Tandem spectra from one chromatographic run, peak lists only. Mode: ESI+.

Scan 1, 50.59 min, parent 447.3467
{"peaks": [[431.1134,0.13],[429.5005,0.02],[307.1870,0.41],[289.1073,1.00],[167.0494,0.02],[148.9568,0.10],[141.0249,0.88],[99.0522,0.21],[85.0921,0.27],[83.0751,0.02]]}

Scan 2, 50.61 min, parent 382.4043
{"peaks": [[365.3223,0.47],[350.3808,0.10],[347.4209,0.13],[341.2664,0.22],[340.1607,0.30],[337.3331,0.08],[336.4001,0.18],[325.0539,0.06],[323.2444,0.12],[312.9793,0.12],[312.3315,1.00],[308.2528,0.12],[294.1909,0.12],[277.3174,0.13],[254.2719,0.07],[252.2872,0.07],[249.9534,0.16],[209.9234,0.04],[195.1071,0.06],[172.2129,0.06],[169.1071,0.06],[153.0401,0.05],[127.1028,0.06],[112.1275,0.13],[111.0400,0.15],[99.0766,0.06],[88.0538,0.32],[85.1099,0.10]]}

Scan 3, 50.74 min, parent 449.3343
{"peaks": [[332.7371,0.16],[261.1038,0.19],[249.9461,0.14],[209.7761,0.18],[191.2373,0.16],[190.0599,0.15],[151.0277,0.25],[150.0273,0.74],[149.0232,1.00],[144.9241,0.15],[134.9840,0.15],[134.9411,0.15],[119.8418,0.16],[93.8957,0.15]]}

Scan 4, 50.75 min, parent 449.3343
{"peaks": [[433.2548,0.54],[432.3015,0.15],[431.4758,0.67],[413.4833,0.11],[407.6684,0.04],[404.3604,0.06],[393.3294,0.04],[383.4359,0.05],[367.2602,0.04],[343.3924,0.03],[309.2256,0.36],[291.2519,0.84],[290.2424,0.75],[289.2054,0.25],[277.2862,0.04],[195.1707,0.04],[165.1684,0.04],[151.0099,0.18],[150.0694,0.18],[148.9831,0.09],[143.1431,0.22],[142.0894,0.51],[141.0598,1.00],[111.0860,0.04],[109.0334,0.03],[99.0895,0.15],[86.1227,0.10],[85.1143,0.28]]}

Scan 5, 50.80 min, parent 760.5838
{"peaks": [[743.6143,0.03],[717.6029,0.12],[619.5818,0.11],[575.5169,0.14],[532.5259,0.04],[186.0481,0.02],[183.9600,1.00]]}

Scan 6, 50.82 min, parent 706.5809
{"peaks": [[187.0813,0.02],[186.0774,0.21],[185.0767,0.30],[184.0732,1.00],[124.9997,0.03]]}

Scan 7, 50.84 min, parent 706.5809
{"peaks": [[688.6143,0.18],[687.6863,0.03],[186.9936,0.03],[185.9572,0.27],[184.9577,0.41],[183.9823,1.00]]}

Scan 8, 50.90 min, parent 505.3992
{"peaks": [[431.8057,0.99],[408.8284,0.79],[374.1596,0.85],[266.1669,0.85],[265.2894,1.00],[264.2355,0.96],[178.0445,0.95],[99.9949,0.87]]}

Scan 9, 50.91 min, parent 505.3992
{"peaks": [[496.7044,0.07],[487.4580,1.00],[470.3795,0.03],[469.5362,0.07],[460.3643,0.02],[459.5182,0.04],[449.4241,0.05],[447.4807,0.14],[446.4530,0.04],[445.4459,0.13],[431.4779,0.03],[417.3513,0.03],[393.3335,0.02],[363.4388,0.04],[350.2922,0.02],[297.2720,0.06],[291.3537,0.03],[289.3276,0.06],[279.1001,0.02],[271.2142,0.02],[262.1931,0.02],[249.2652,0.03],[248.2317,0.04],[214.2002,0.03],[205.1963,0.03],[165.0981,0.03],[122.9919,0.03],[117.0267,0.02]]}

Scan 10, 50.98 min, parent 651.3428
{"peaks": [[634.4388,0.72],[633.8037,0.21],[632.5991,0.07],[322.0625,0.43],[295.2946,1.00],[137.0481,0.02]]}

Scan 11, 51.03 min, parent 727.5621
{"peaks": [[727.5638,0.24],[668.4894,1.00],[667.4863,0.39],[666.4822,0.03],[544.4966,0.73],[543.4943,0.43],[542.4909,0.12],[522.5136,0.02],[146.9818,0.11]]}

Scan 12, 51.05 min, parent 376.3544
{"peaks": [[376.3550,1.00],[314.3194,0.12],[302.1854,0.28],[300.9865,0.12],[293.1851,0.36],[213.0556,0.13],[209.1297,0.14],[184.0727,0.24],[178.1765,0.14],[141.9016,0.13],[138.0907,0.14],[121.0891,0.20],[120.0808,0.28],[109.1006,0.14]]}

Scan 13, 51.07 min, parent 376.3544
{"peaks": [[368.8504,0.16],[359.2750,0.90],[358.3660,1.00],[357.2820,0.26],[348.4119,0.21],[345.2523,0.18],[341.2799,0.15],[334.4085,0.20],[323.1544,0.18],[316.3384,0.20],[313.2256,0.20],[311.3235,0.16],[308.2615,0.11],[305.3014,0.13],[288.1889,0.18],[258.2092,0.15],[250.0959,0.10],[232.1361,0.15],[209.1604,0.12],[201.1843,0.12],[193.1213,0.10],[190.1271,0.14],[183.9344,0.17],[177.1408,0.30],[137.9474,0.25],[123.1607,0.16],[99.0329,0.15],[95.0444,0.11]]}

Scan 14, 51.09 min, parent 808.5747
{"peaks": [[749.5957,0.21],[748.6141,0.04],[625.6234,0.05],[186.0563,0.03],[184.9886,0.17],[183.9812,1.00]]}

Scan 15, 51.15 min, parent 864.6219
{"peaks": [[658.6185,0.06],[596.4651,0.06],[483.4931,0.05],[444.0688,0.05],[441.3218,0.08],[427.3074,0.14],[407.7138,0.05],[376.8765,0.06],[298.6890,0.05],[255.2320,0.20],[241.2164,0.29],[215.9082,0.05],[184.0733,1.00],[172.9542,0.05],[144.8966,0.04],[111.0395,0.05],[103.9345,0.05],[96.8694,0.04]]}

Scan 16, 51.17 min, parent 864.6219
{"peaks": [[846.5308,0.09],[829.5598,0.03],[821.4629,0.05],[806.7332,0.99],[805.6367,0.23],[779.6862,0.11],[766.5891,0.05],[733.7435,0.06],[727.7279,0.06],[726.7781,0.07],[722.6071,0.03],[690.7545,0.04],[681.9343,0.04],[680.3023,0.05],[679.6949,1.00],[647.4501,0.41],[626.5229,0.03],[584.2535,0.04],[540.4262,0.04],[515.5032,0.03],[461.5165,0.03],[441.4158,0.14],[427.3059,0.27],[284.9640,0.03],[269.3159,0.04],[241.2130,0.08],[236.0917,0.05],[184.0839,0.08]]}

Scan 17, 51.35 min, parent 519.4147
{"peaks": [[511.1423,0.15],[509.8781,0.08],[502.6591,0.24],[501.5496,1.00],[484.5466,0.04],[483.5452,0.09],[477.0193,0.03],[474.8748,0.05],[461.4347,0.21],[459.4880,0.10],[446.5160,0.03],[431.3788,0.09],[419.1601,0.05],[416.4243,0.06],[407.2806,0.06],[383.3767,0.04],[377.3188,0.04],[361.1350,0.03],[337.2414,0.03],[335.3388,0.04],[310.3823,0.06],[252.2224,0.05],[176.9812,0.04],[173.0945,0.02],[167.2004,0.04],[163.1354,0.03],[156.1627,0.03],[151.1414,0.05]]}

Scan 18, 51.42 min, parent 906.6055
{"peaks": [[889.8210,0.34],[889.1689,0.96],[879.6986,0.15],[863.6747,0.15],[848.6094,1.00],[847.5572,0.30],[846.8131,0.91],[832.8201,0.25],[821.4596,0.23],[800.5464,0.14],[772.9365,0.12],[768.5297,0.18],[719.7602,0.15],[703.8675,0.24],[667.3872,0.40],[641.7156,0.15],[629.7686,0.16],[624.2495,0.21],[571.5524,0.36],[569.4733,0.16],[526.2512,0.25],[521.4906,0.15],[511.7495,0.20],[487.5100,0.21],[470.4915,0.16],[456.5598,0.12],[388.1283,0.30],[340.9951,0.33]]}

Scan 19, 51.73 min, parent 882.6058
{"peaks": [[866.5435,0.09],[865.6113,0.12],[864.8107,0.18],[825.0078,0.18],[822.7326,0.18],[806.9520,0.09],[796.7156,0.17],[795.7258,0.85],[721.7022,0.08],[699.7389,0.23],[697.6312,0.24],[695.5657,0.25],[644.7347,0.07],[643.8859,0.08],[629.4850,0.12],[627.8572,0.15],[607.9125,0.07],[604.2993,0.13],[600.4859,0.07],[533.6091,0.17],[528.6968,0.14],[498.5981,0.13],[482.6949,0.07],[474.5014,0.10],[470.4465,0.17],[451.4445,0.12],[381.2834,0.06],[184.0913,1.00]]}

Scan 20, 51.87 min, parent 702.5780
{"peaks": [[685.6592,0.10],[684.6420,0.43],[645.6537,0.03],[644.7488,0.05],[627.7617,0.03],[614.8118,0.05],[561.6398,1.00],[540.5295,0.04],[522.8674,0.03],[452.5278,0.03],[365.2339,0.03],[185.0414,0.05],[184.0755,0.39]]}

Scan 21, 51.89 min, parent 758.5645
{"peaks": [[740.9670,0.03],[700.7268,0.13],[699.8250,0.03],[682.6769,0.26],[520.6720,0.05],[186.0177,0.08],[185.0019,0.27],[183.9976,1.00]]}

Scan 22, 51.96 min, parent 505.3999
{"peaks": [[497.4714,0.14],[488.6745,0.22],[487.5164,1.00],[469.3538,0.09],[463.5550,0.06],[461.3809,0.07],[449.5276,0.13],[447.3932,0.08],[436.4383,0.04],[431.5085,0.06],[421.3308,0.04],[417.1842,0.06],[407.4821,0.07],[405.3338,0.10],[402.4390,0.03],[377.4209,0.04],[365.4081,0.06],[361.4016,0.07],[293.2248,0.06],[287.2446,0.04],[279.2768,0.03],[268.2769,0.03],[267.1620,0.05],[245.1415,0.05],[241.1528,0.03],[238.2146,0.04],[211.1323,0.04],[199.2506,0.03]]}

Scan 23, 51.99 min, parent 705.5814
{"peaks": [[687.7385,0.15],[686.6677,0.03],[186.0168,0.12],[185.0318,0.31],[184.0303,1.00]]}

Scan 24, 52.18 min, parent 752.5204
{"peaks": [[693.5618,1.00],[692.5988,0.07],[612.2372,0.03],[611.5912,0.99],[569.5505,0.20]]}

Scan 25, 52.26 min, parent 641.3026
{"peaks": [[624.2673,1.00],[622.8553,0.05],[621.9039,0.03],[340.0368,0.38],[267.2382,0.90],[249.2280,0.07]]}

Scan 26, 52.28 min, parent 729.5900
{"peaks": [[711.6210,0.17],[671.5931,0.02],[670.5251,0.96],[669.5480,0.12],[588.6358,0.08],[546.5152,0.16],[545.6365,0.03],[524.6010,0.02],[183.9671,1.00]]}

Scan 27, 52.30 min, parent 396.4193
{"peaks": [[387.8275,0.30],[380.3301,0.10],[379.2968,0.45],[378.3745,1.00],[364.4250,0.16],[361.7045,0.11],[354.2742,0.07],[353.1145,0.06],[351.3351,0.23],[339.4135,0.11],[338.3958,0.15],[337.3935,0.11],[318.2913,0.20],[297.1726,0.05],[264.2689,0.06],[261.1795,0.04],[242.0886,0.05],[225.1108,0.05],[223.2688,0.03],[222.1631,0.05],[211.2343,0.04],[207.2556,0.05],[198.2254,0.05],[165.2071,0.07],[129.1122,0.03],[102.0563,0.17],[89.0351,0.03],[88.0402,0.24]]}

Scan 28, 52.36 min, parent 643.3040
{"peaks": [[626.3365,1.00],[625.1103,0.15],[597.9379,0.03],[569.9147,0.02],[533.6320,0.02],[342.0734,0.24],[341.2135,0.05],[340.0995,0.15],[269.3075,0.20],[267.2545,0.47],[249.3107,0.03],[189.1302,0.02]]}

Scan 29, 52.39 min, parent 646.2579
{"peaks": [[630.0418,0.18],[628.8075,1.00],[627.9866,0.32],[616.7589,0.05],[610.8950,0.09],[603.8416,0.08],[600.7392,0.09],[571.6281,0.05],[559.7347,0.06],[544.5910,0.05],[534.6478,0.05],[525.5021,0.09],[521.7088,0.05],[487.7475,0.04],[461.5341,0.05],[460.4691,0.06],[455.5260,0.08],[437.8196,0.06],[410.8021,0.10],[401.4619,0.08],[399.4009,0.05],[389.4332,0.07],[376.4180,0.07],[340.4117,0.07],[311.3611,0.37],[305.3224,0.08],[287.2894,0.05],[235.0888,0.09]]}

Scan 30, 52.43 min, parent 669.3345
{"peaks": [[652.6699,0.03],[651.8337,0.02],[611.5487,0.03],[571.6895,0.03],[549.5833,0.02],[545.5517,1.00],[544.5382,0.15],[523.6432,0.12],[311.3472,0.04],[147.0041,0.02]]}

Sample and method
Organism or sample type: Homo sapiens
Mass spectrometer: LTQ Orbitrap Velos
Sample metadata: method: lipidomics LC-MS/MS, positive mode, HSS T3, LTQ Orbitrap Velos; treatment: icMERS-CoV infection; time: 12 h; material: primary lung fibroblasts
Title: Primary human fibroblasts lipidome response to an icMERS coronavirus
